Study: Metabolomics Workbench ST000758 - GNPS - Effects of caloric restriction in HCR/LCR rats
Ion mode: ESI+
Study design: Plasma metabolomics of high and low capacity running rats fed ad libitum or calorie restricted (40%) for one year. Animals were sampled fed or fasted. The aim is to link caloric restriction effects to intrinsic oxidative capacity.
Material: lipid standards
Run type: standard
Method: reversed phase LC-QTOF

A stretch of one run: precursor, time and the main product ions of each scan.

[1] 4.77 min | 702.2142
#m/z,rel. int.
73.0482,2
149.0481,2
207.0318,3
223.0626,13
225.0452,2
267.0003,8
281.0492,19
285.0121,3
297.0833,12
299.0610,4
315.0811,2
315.1035,3
326.9747,2
341.0174,27
355.0702,66
359.0223,3
359.0379,3
371.1009,56
415.0352,1
429.0878,41
445.1193,37
503.1005,2
503.1207,1
519.1375,6
651.1408,5
667.1778,13
685.1985,3
702.2122,100

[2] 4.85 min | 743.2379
#m/z,rel. int.
59.0633,12
352.3530,2
353.2274,11
410.8520,3
483.3406,1
488.8063,3
516.8526,1
578.8505,4
578.9438,1
620.8193,2
623.2623,2
623.3080,4
638.9695,2
681.2463,3
683.0304,2
743.2411,100

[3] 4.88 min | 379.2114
#m/z,rel. int.
71.0858,5
149.0232,27
154.9343,4
172.9434,15
196.9450,6
198.9625,4
214.9540,100
230.9012,7
232.9612,26
249.0764,4
256.9642,29
257.0025,7
258.9580,29
261.1467,4
274.9243,5
274.9859,6
275.0117,15
276.9462,7
276.9778,9
292.9893,5
293.0210,5
318.9723,7
319.0026,8
337.0066,4
344.2913,7
361.1903,4
362.2345,4
379.2088,10

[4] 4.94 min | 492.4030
#m/z,rel. int.
60.0846,2
88.1121,3
102.1284,100
251.0440,7
307.1092,16
363.1700,20
419.2344,21
475.2965,31
492.4038,48

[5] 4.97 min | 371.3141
#m/z,rel. int.
59.0612,32
101.0609,42
129.0541,72
147.0611,11
147.0709,12
164.9463,25
166.9527,8
178.9981,17
182.9646,9
184.9626,39
259.1898,16
266.9716,26
267.0003,21
268.2638,38
268.9754,34
268.9827,53
274.8699,18
279.2501,11
295.3027,22
298.9862,11
310.8900,23
311.0144,23
312.3225,11
336.2960,35
354.3351,12
354.3553,20
354.3662,100
355.0710,71

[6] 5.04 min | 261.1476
#m/z,rel. int.
56.9668,7
82.9972,6
96.9567,3
98.9759,100
99.9797,36
116.9864,13
139.0029,4
140.0001,46
141.0062,23
141.0377,18
157.0540,4
158.0878,5
158.9944,27
159.0133,4
159.0340,27
159.0516,7
160.0001,37
160.0351,15
178.0122,16
180.9768,3
200.0586,3
201.0211,19
201.0443,7
201.0647,9
201.0830,4
201.0970,5
220.0945,3
226.1833,8

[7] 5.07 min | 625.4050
#m/z,rel. int.
105.0669,7
312.8789,3
330.9684,3
372.9789,2
373.0266,3
400.9468,2
414.9763,7
416.9985,2
495.2291,6
523.0497,4
563.2034,2
625.4009,100

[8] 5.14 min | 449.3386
#m/z,rel. int.
59.0624,73
59.0866,2
214.9588,2
238.9563,2
240.9502,4
256.9181,1
282.9410,3
327.0344,2
387.1330,2
423.0492,2
449.3384,100

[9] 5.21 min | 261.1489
#m/z,rel. int.
98.9759,100
99.9785,17
101.0109,8
129.0566,4
139.9993,21
140.9994,4
141.0084,12
141.0370,16
158.0137,5
158.9899,4
158.9983,14
159.0311,14
159.0507,7
159.9595,4
159.9985,18
160.0349,17
177.0076,7
177.0497,6
178.0099,5
178.0453,4
200.0233,7
200.0652,5
201.0224,7
201.0627,10
201.0936,4
208.1659,4
226.1823,7
242.9808,5

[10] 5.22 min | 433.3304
#m/z,rel. int.
71.0883,22
85.1047,25
88.1128,21
89.0615,7
127.1445,10
149.0231,58
196.9981,26
240.9825,8
256.9694,14
267.0406,9
268.9681,12
274.9686,12
275.1655,29
286.9709,9
289.1848,15
293.1812,21
310.8854,9
312.9681,13
313.1204,13
319.2768,13
328.8930,19
331.0088,6
336.3093,13
370.9501,10
373.1635,10
390.9187,7
416.2616,23
433.3269,100

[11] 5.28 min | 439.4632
#m/z,rel. int.
88.1133,100
102.1283,7
133.0882,18
149.0226,7
154.9397,11
172.9411,9
214.9533,43
232.9674,19
239.1487,28
240.1477,20
240.1582,10
256.9638,25
257.0044,10
258.9481,6
276.9518,7
319.0001,24
319.1952,5
352.3601,40
379.1616,6
379.2949,10
393.2808,10
398.3051,16
404.2715,14
416.2996,8
422.2806,29
422.3407,13
422.3573,33
439.4570,27

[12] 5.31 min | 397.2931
#m/z,rel. int.
57.0817,5
71.0881,1
101.0599,4
137.1545,5
149.0253,28
150.0253,25
155.0326,15
173.0434,35
191.0616,8
250.9716,2
256.9556,3
256.9690,10
262.1472,6
274.9774,10
285.1679,27
317.0253,2
352.3460,6
380.2168,22
380.3277,2
397.2965,100

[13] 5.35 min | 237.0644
#m/z,rel. int.
54.9886,2
56.9675,4
71.9530,3
88.1122,4
98.9760,100
99.0127,3
116.9678,19
116.9857,9
117.0221,3
157.0533,3
158.9961,53
159.0319,33
175.0641,3
177.0061,16
177.0398,4
177.0781,5
195.0351,26
202.0974,2
219.0170,5
219.0528,14
219.0918,4

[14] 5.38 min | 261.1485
#m/z,rel. int.
71.9527,3
88.1131,3
98.9756,100
99.9796,22
116.9861,8
135.1173,3
140.0011,21
141.0053,15
141.0428,10
158.0139,6
158.9964,24
159.0339,12
159.0420,10
159.0628,3
159.9995,28
160.0361,24
176.9999,3
177.0106,3
177.0444,3
178.0121,6
187.1170,3
201.0232,15
201.0621,11
219.0454,4
219.0688,3
220.0573,11
226.1850,6
244.1176,5

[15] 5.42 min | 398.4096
#m/z,rel. int.
57.0716,3
59.0627,89
88.1105,12
149.0267,13
155.0300,17
173.0401,17
174.0451,10
285.1715,9
340.3577,100
340.3781,10
363.3636,7
381.3788,32

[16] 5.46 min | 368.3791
#m/z,rel. int.
57.0735,3
60.0846,1
88.1184,2
93.0724,2
95.0840,1
97.1036,4
101.0583,1
101.0643,4
149.0227,16
149.1328,3
221.0891,5
333.2876,22
351.2398,14
351.2887,5
351.3403,7
351.3608,11
368.3783,100

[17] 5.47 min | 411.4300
#m/z,rel. int.
57.0764,4
71.0898,17
88.1132,25
149.0230,98
150.0279,100
151.0248,24
167.0346,26
202.9485,42
327.2849,9
394.2472,49
394.2816,39
394.3333,88
411.4286,30

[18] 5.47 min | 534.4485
#m/z,rel. int.
88.1126,57
88.1242,19
195.0308,9
195.0436,6
256.9716,7
397.0392,4
419.2394,55
454.3727,24
461.3628,44
517.4304,15
534.4519,100

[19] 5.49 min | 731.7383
#m/z,rel. int.
149.0220,3
349.3474,12
366.3752,100
392.2840,7
731.7385,39

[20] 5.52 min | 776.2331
#m/z,rel. int.
149.0451,1
207.0303,1
221.0827,1
223.0638,6
266.9993,4
281.0503,13
285.0092,2
297.0834,6
299.0606,3
315.0948,1
341.0179,12
355.0690,37
359.0269,3
371.1004,38
389.1124,2
415.0358,2
429.0886,22
445.1187,21
503.1076,14
519.1393,5
725.1716,2
741.1929,14
776.2290,100

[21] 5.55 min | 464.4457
#m/z,rel. int.
57.0721,7
59.0656,2
71.0852,3
74.0976,28
85.1021,13
88.1126,3
99.1158,2
117.0750,3
141.1622,11
147.0674,2
149.0242,59
165.0391,2
193.1383,4
200.1992,3
252.2657,8
264.2688,71
282.2726,7
289.1811,14
307.1923,15
404.3150,9
429.3927,8
431.0863,7
446.4284,21
447.1125,12
447.3452,100
447.3798,5
464.4414,98

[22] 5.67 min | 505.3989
#m/z,rel. int.
59.0625,21
149.0197,2
150.0311,1
385.2521,2
386.2556,2
392.2853,4
425.3723,3
505.4033,100

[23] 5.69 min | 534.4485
#m/z,rel. int.
88.0757,3
88.1129,81
113.0647,3
223.1334,4
250.0274,5
267.1570,4
291.1601,6
331.2348,4
335.1844,3
340.9834,4
397.0397,8
411.0933,4
413.9813,3
414.9626,3
415.0577,8
419.2214,6
439.1311,14
454.3741,8
461.3606,7
474.2907,12
475.2845,5
492.2896,5
517.2348,10
517.3537,5
517.3782,3
517.4181,12
517.4517,2
534.4510,100

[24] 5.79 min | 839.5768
#m/z,rel. int.
579.5340,100
822.5494,11
839.5755,15

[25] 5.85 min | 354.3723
#m/z,rel. int.
55.0553,1
57.0743,2
59.0509,1
87.0467,2
88.0798,1
88.1130,4
103.0755,4
121.0996,1
147.1109,1
149.0211,3
175.1307,5
192.9146,1
207.0237,3
273.2507,1
273.2593,1
276.9248,1
276.9383,1
291.1982,1
291.2713,3
294.2383,1
319.2299,1
319.2622,6
337.1774,1
337.2186,2
337.2361,5
337.2572,1
337.2718,1
354.3724,100

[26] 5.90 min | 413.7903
#m/z,rel. int.
59.0616,1
86.0983,1
88.1124,3
102.1267,1
118.9190,2
136.9313,1
162.9445,7
180.9530,1
184.0740,2
212.2357,3
213.2418,1
222.0233,2
243.1387,2
264.2695,8
273.1532,1
284.1696,1
301.1419,14
302.1420,1
380.2465,2
384.2500,3
396.3944,4
404.7878,16
412.2857,1
413.7915,100

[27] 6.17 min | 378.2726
#m/z,rel. int.
86.0980,2
104.1057,1
118.9218,4
124.9953,1
135.1143,1
136.9330,1
149.0244,1
162.9469,17
180.9581,9
184.0726,3
222.0200,3
240.0327,6
246.1488,2
256.9650,5
257.9711,7
259.1564,2
264.2672,12
264.2897,1
273.1583,3
274.9710,2
275.9777,1
278.2943,1
279.0942,1
308.2338,1
325.2059,1
368.0735,1
369.2680,32
378.2734,100

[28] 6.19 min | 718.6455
#m/z,rel. int.
124.9999,4
184.0735,100
185.0765,29
700.5814,7
716.2866,4

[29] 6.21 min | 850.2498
#m/z,rel. int.
221.0836,1
223.0637,3
266.9999,3
281.0515,7
285.0117,1
297.0822,4
299.0609,2
341.0180,7
355.0703,38
359.0304,2
371.1020,28
415.0360,2
429.0883,14
445.1198,19
463.1336,1
503.1061,5
519.1413,3
577.1284,3
593.1528,1
799.1885,1
815.2142,14
850.2510,100

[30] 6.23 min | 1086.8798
#m/z,rel. int.
184.0722,11
680.5001,9
681.5079,2
717.5930,93
718.5924,6
728.5687,2
739.5728,56
740.5743,9
1086.8694,100

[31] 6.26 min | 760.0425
#m/z,rel. int.
184.0726,3
391.2858,1
445.1963,2
516.5138,2
534.5265,3
579.5347,64
580.5385,2
581.4088,1
696.4701,2
715.4603,3
716.5239,8
760.0408,100

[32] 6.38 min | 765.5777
#m/z,rel. int.
579.5359,46
580.5396,100
748.5526,5

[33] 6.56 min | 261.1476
#m/z,rel. int.
82.9987,8
98.9751,100
99.9782,19
116.9875,7
140.0066,32
141.0034,29
141.0405,15
155.0761,8
158.9962,46
159.0541,3
159.9992,50
160.0361,42
178.0437,21
201.0309,3
201.0953,5
208.1123,3

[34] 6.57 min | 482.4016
#m/z,rel. int.
88.1117,2
89.0607,12
133.0842,9
177.1093,11
209.0295,1
283.1781,47
465.3825,24
465.4363,12
465.4713,17
482.4031,100

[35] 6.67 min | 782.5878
#m/z,rel. int.
580.5377,7
593.5508,100
765.5506,15
782.5858,13

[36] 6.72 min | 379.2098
#m/z,rel. int.
71.0874,5
149.0202,24
154.9322,10
172.9440,13
214.9532,100
232.9685,25
256.9633,10
257.0001,23
258.9612,50
261.0284,11
275.0183,11
275.9753,3
276.9576,19
319.1513,6
360.9141,12
361.2869,6

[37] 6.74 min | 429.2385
#m/z,rel. int.
81.0697,1
102.1241,1
369.1928,13
383.3343,21
412.4127,6
429.2374,100

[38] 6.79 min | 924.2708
#m/z,rel. int.
221.0834,1
223.0627,1
266.9987,2
281.0518,4
285.0075,1
297.0839,2
299.0603,1
341.0183,7
355.0684,26
359.0320,1
371.1011,21
415.0371,1
429.0888,18
445.1198,14
503.1073,3
519.1392,3
651.1415,1
889.2322,12
921.3123,1
924.2688,100

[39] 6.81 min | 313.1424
#m/z,rel. int.
91.0564,85
149.0234,100
205.0836,40
221.1624,3
252.9778,26
253.2169,9
295.2064,25
295.2221,6
295.2379,3
296.1978,23

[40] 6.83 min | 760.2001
#m/z,rel. int.
73.0479,2
88.1155,1
149.0465,1
184.0780,1
207.0293,2
223.0679,4
266.9897,1
281.0518,13
285.0136,1
297.0828,6
297.0939,1
339.0510,1
341.0170,8
355.0717,34
359.0338,1
371.1034,36
429.0900,12
445.1234,9
447.1005,2
700.4614,2
760.2025,100

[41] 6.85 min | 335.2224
#m/z,rel. int.
59.0617,3
98.9753,5
149.0234,13
173.0541,3
256.9647,16
274.9391,3
274.9788,6
335.2199,100

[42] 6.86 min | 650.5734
#m/z,rel. int.
88.1139,23
563.4266,14
570.4208,1
570.4466,3
570.4647,6
650.5699,100

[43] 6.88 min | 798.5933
#m/z,rel. int.
113.1321,2
149.0226,19
167.0335,7
261.1490,5
279.1591,9
391.2841,100
408.3073,5
607.5623,13
608.5674,23
609.5713,97
781.5806,11
798.5917,16

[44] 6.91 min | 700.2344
#m/z,rel. int.
73.0484,3
207.0313,8
223.0605,9
266.9989,5
267.0056,9
281.0533,33
284.9936,6
297.0778,3
299.0593,10
324.9957,5
341.0173,40
355.0720,93
359.0392,11
371.1001,73
427.3172,7
429.0951,32
441.3401,5
445.1255,60
503.1055,2
531.8218,6
537.4841,6
579.5225,4
580.5349,48
580.5552,3
601.5215,6
602.5162,68
700.2319,100

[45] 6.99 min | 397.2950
#m/z,rel. int.
113.1338,3
114.1351,2
149.0207,9
149.0357,4
150.0261,9
155.0320,13
173.0429,19
173.0927,1
216.9503,7
232.9589,1
250.9729,2
256.9646,10
262.1572,1
267.1743,1
274.9723,3
276.9503,2
285.1688,15
303.1653,2
303.1847,4
337.0175,4
338.9734,2
351.2345,1
352.3589,3
379.3046,3
380.2008,2
380.2224,8
380.3004,2
397.2957,100

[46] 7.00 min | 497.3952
#m/z,rel. int.
59.0636,7
88.1145,9
177.1100,5
249.0436,6
283.1757,12
284.1751,18
332.9265,7
332.9471,14
353.1164,5
374.9863,10
376.9848,4
377.0554,12
377.1349,5
392.9844,10
415.2810,13
480.4922,20
497.3987,100

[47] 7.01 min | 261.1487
#m/z,rel. int.
59.0633,9
98.9748,100
99.9812,45
116.9836,15
140.0041,17
141.0075,37
141.0419,10
158.9578,4
158.9925,20
159.0023,14
159.0352,27
159.0601,7
159.9996,7
160.0388,18
208.1740,16

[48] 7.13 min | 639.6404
#m/z,rel. int.
88.1129,39
252.2675,1
264.2688,10
282.2789,1
516.5174,3
534.5237,26
535.5330,1
552.5366,11
639.6383,100

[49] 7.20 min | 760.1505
#m/z,rel. int.
147.0725,9
281.0548,49
282.0542,24
283.0542,37
355.0712,27
371.1127,56
429.0881,100
574.5242,52
610.7258,72

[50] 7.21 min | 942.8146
#m/z,rel. int.
264.2691,10
516.5166,5
534.5238,100
552.5358,45
784.5874,5
860.5822,2
942.8131,4

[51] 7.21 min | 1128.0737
#m/z,rel. int.
574.5172,54
575.5206,100
576.5232,58
